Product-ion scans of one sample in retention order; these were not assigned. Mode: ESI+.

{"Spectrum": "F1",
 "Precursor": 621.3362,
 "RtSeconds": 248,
 "peak_list": [[373.1759, 999], [540.0068, 653], [465.2253, 327], [464.2182, 318], [466.2329, 282], [477.9888, 236], [558.0159, 219], [374.1803, 206], [589.3012, 178], [496.2465, 146], [475.9942, 110], [455.9863, 104], [393.9687, 97], [497.2494, 86], [421.2384, 82], [467.2375, 81], [541.0040, 77], [591.3171, 77]]}

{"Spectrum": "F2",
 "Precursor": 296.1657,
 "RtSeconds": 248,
 "peak_list": [[124.0750, 999], [125.0830, 651], [285.1594, 427], [110.0593, 399], [164.0694, 186], [126.0897, 159], [283.1428, 146], [211.1229, 103], [271.1452, 95], [225.1365, 92], [286.1608, 75], [180.1021, 72], [270.1398, 70], [106.0646, 67], [269.1304, 67], [96.0785, 61], [136.0750, 60], [212.1278, 56]]}

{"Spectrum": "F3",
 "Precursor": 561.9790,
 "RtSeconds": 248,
 "peak_list": [[559.9604, 999], [560.2964, 831], [133.0863, 462], [437.2269, 227], [177.1116, 198], [89.0620, 193], [393.2112, 176], [303.1742, 156], [481.2651, 148], [217.1128, 130], [124.0794, 114], [559.3290, 114], [144.0748, 106], [525.2874, 104], [559.2139, 100], [166.0904, 97], [87.0449, 94], [99.0444, 90]]}

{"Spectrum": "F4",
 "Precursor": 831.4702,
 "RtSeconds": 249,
 "peak_list": [[303.1704, 999], [828.9597, 626], [829.4663, 556], [133.0845, 553], [828.4546, 396], [528.1779, 392], [591.3105, 377], [304.1723, 222], [820.9671, 205], [819.2892, 199], [592.3353, 185], [631.2969, 185], [829.9649, 184], [820.4563, 174], [89.0606, 151], [635.3080, 147], [593.3134, 145], [657.2582, 145]]}

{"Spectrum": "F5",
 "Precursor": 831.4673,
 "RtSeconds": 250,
 "peak_list": [[831.4564, 999], [303.1691, 407], [133.0848, 140], [528.1805, 116], [828.9722, 108], [828.4595, 105], [829.4725, 70], [820.9590, 53], [177.1093, 52], [221.1363, 48], [201.1116, 44], [530.1785, 43], [591.3199, 43], [179.1183, 41], [403.1063, 41], [175.0950, 40], [592.3220, 40], [741.6818, 40]]}

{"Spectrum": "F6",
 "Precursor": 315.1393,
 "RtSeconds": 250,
 "peak_list": [[124.0755, 999], [126.0927, 862], [125.0833, 774], [110.0594, 318], [262.1062, 155], [106.0647, 128], [287.1323, 111], [198.0934, 94], [220.0881, 91], [188.0653, 90], [257.1286, 90], [96.0780, 86], [209.0660, 83], [246.1333, 76]]}

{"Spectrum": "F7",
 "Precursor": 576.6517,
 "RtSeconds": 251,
 "peak_list": [[574.9722, 999], [574.6385, 804], [133.0850, 235], [481.2604, 153], [574.2988, 150], [393.2055, 147], [305.1556, 135], [525.2810, 109], [89.0601, 93], [349.1794, 91], [555.3057, 88], [177.1106, 80], [559.9566, 80], [144.0756, 75], [199.0943, 73], [180.1011, 69], [557.2399, 69], [221.1401, 67]]}

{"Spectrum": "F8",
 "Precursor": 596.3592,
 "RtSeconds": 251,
 "peak_list": [[344.1706, 999], [345.1736, 481], [343.1650, 448], [593.3295, 319], [470.2639, 178], [469.2542, 151], [468.2474, 147], [594.3334, 102], [346.1782, 64], [471.2676, 48], [596.3503, 43], [467.2384, 27], [271.1451, 14], [592.3235, 11], [285.1642, 10]]}

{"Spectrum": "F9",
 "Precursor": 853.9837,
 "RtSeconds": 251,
 "peak_list": [[853.9720, 999], [133.0862, 199], [89.0600, 142], [852.4575, 114], [838.3759, 103], [221.1416, 87], [851.4451, 74], [177.1103, 73], [622.0236, 73], [437.2355, 72], [851.4865, 67], [852.2740, 66], [706.2365, 65], [850.9729, 65], [619.1992, 60], [571.1366, 57], [629.2501, 56], [850.5012, 56]]}

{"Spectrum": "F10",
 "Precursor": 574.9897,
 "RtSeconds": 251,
 "peak_list": [[89.0588, 999], [133.0852, 584], [180.0992, 540], [569.3049, 463], [481.2671, 454], [177.1136, 426], [437.2358, 421], [525.2828, 382], [393.2156, 319], [303.1713, 314], [144.0758, 298], [305.1689, 293], [558.2444, 279], [557.2303, 261], [315.1327, 198], [446.6738, 196], [166.0908, 186], [287.1466, 186]]}

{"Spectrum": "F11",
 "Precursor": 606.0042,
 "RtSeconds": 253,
 "peak_list": [[604.3201, 999], [603.9846, 560], [303.1677, 523], [133.0821, 230], [89.0627, 211], [437.2326, 201], [177.1151, 187], [591.3040, 170], [604.2576, 166], [569.3170, 165], [603.1542, 161], [587.1653, 159], [587.2921, 159], [464.2217, 139], [301.1563, 134], [482.2428, 134], [221.1342, 132], [229.1541, 130]]}

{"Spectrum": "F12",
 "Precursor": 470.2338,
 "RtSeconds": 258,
 "peak_list": [[345.1450, 999], [346.1463, 299], [347.1074, 117], [180.1012, 114], [166.0840, 78], [317.1543, 44], [430.2545, 41], [327.1430, 40], [329.1554, 40], [93.0693, 39], [121.1019, 35], [451.2158, 34], [206.1050, 34], [281.1236, 34], [468.3166, 33], [383.0784, 33], [429.2572, 33], [156.0751, 33]]}

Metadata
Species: Homo sapiens
MS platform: maXis
Preparation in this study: Fecal extracts analysed by C18 reversed-phase UHPLC coupled to a high-resolution Q-Exactive mass spectrometer.
Clinical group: Crohn's disease
Material: feces
Project: IBD Severity Part 2 Human Samples
Repository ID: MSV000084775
